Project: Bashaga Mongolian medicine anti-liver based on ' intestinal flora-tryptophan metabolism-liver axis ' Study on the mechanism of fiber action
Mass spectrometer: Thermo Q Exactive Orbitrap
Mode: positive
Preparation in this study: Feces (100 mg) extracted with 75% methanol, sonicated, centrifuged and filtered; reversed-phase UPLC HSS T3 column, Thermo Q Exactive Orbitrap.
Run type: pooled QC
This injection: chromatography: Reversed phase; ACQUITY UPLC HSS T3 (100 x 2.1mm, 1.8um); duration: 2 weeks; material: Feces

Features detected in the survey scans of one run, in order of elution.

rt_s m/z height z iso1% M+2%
576 435.347 4.3e5 - - -
576 297.242 3.9e5 - - -
576 282.279 3.5e5 - - -
576 471.272 2.2e5 - - -
578 206.106 2.0e6 - - -
578 281.248 1.8e6 - - -
578 248.130 1.8e6 - - -
578 188.001 1.7e6 - - -
578 303.232 1.4e6 - - -
578 265.253 1.2e6 - - -
578 246.132 1.2e6 - - -
578 385.293 1.1e6 - - -
578 319.285 1.1e6 - - -
578 118.066 1.1e6 - - -
578 179.180 1.1e6 - - -
578 161.133 1.1e6 - - -
578 341.267 1.0e6 - - -
578 175.148 9.7e5 - - -
578 163.148 9.0e5 - - -
578 380.337 7.4e5 - - -
578 165.164 6.5e5 - - -
578 135.117 6.2e5 - - -
578 123.117 6.0e5 - - -
578 109.102 5.8e5 - - -
578 415.321 5.5e5 - - -
578 121.102 5.3e5 - - -
581 379.285 1.1e6 - - -
581 371.295 4.8e5 - - -
581 411.287 4.4e5 - - -
581 814.038 4.2e5 - - -
581 627.423 3.8e5 - - -
581 838.027 2.9e5 - - -
581 215.984 2.9e5 - - -
581 643.491 2.5e5 - - -
581 882.055 2.2e5 - - -
581 483.345 2.1e5 - - -
581 465.165 1.8e5 - - -
583 525.340 1.7e6 1 30 -
583 629.475 8.5e5 1 47 -
583 833.479 6.6e5 1 39 -
583 395.295 6.4e5 - - -
583 459.346 6.1e5 - - -
583 835.549 5.6e5 2 81 -
583 769.509 5.2e5 2 76 -
583 629.439 5.2e5 - - -
583 958.624 4.9e5 - - -
583 939.589 4.8e5 - - -
583 816.014 3.4e5 - - -
583 676.430 3.3e5 - - -
583 747.999 3.3e5 - - -
583 446.327 3.0e5 - - -
583 860.040 2.7e5 - - -
583 855.461 2.3e5 - - -
583 942.066 1.9e5 - - -
585 207.175 2.0e6 - - -
585 457.368 1.9e6 1 40 -
585 313.253 1.8e6 - - -
585 409.347 1.8e6 1 35 -
585 203.180 1.6e6 - - -
585 269.248 1.4e6 - - -
585 189.164 1.1e6 - - -
585 149.133 1.0e6 - - -
585 231.175 1.0e6 - - -
585 177.164 1.0e6 - - -
585 195.175 9.7e5 - - -
585 205.159 8.3e5 - - -
585 259.206 7.5e5 - - -
585 215.180 7.5e5 - - -
585 187.148 6.9e5 - - -
585 133.101 6.3e5 - - -
585 193.159 6.1e5 - - -
585 119.086 5.7e5 - - -
585 147.117 5.6e5 - - -
585 405.300 4.4e5 - - -
585 285.222 4.3e5 - - -
585 139.112 3.6e5 - - -
585 445.277 2.3e5 - - -
587 484.411 2.3e6 - - -
587 417.244 1.5e6 2 55 -
587 425.342 1.5e6 - - -
587 337.147 1.2e6 - - -
587 663.481 1.1e6 - - -
587 631.455 1.1e6 1 49 -
587 487.325 9.6e5 - - -
587 441.338 8.3e5 - - -
587 357.279 8.0e5 - - -
587 485.324 6.5e5 - - -
587 495.345 6.2e5 - - -
587 407.333 5.7e5 - - -
587 897.539 4.9e5 2 92 -
587 130.154 4.5e5 - - -
587 791.523 4.4e5 2 114 -
587 559.397 3.3e5 - - -
587 749.975 3.2e5 2 78 -
587 794.000 2.9e5 2 109 -
587 771.987 2.8e5 2 72 -
587 499.376 2.6e5 - - -
587 371.240 2.6e5 - - -
587 980.634 2.3e5 - - -
587 589.483 1.8e5 - - -
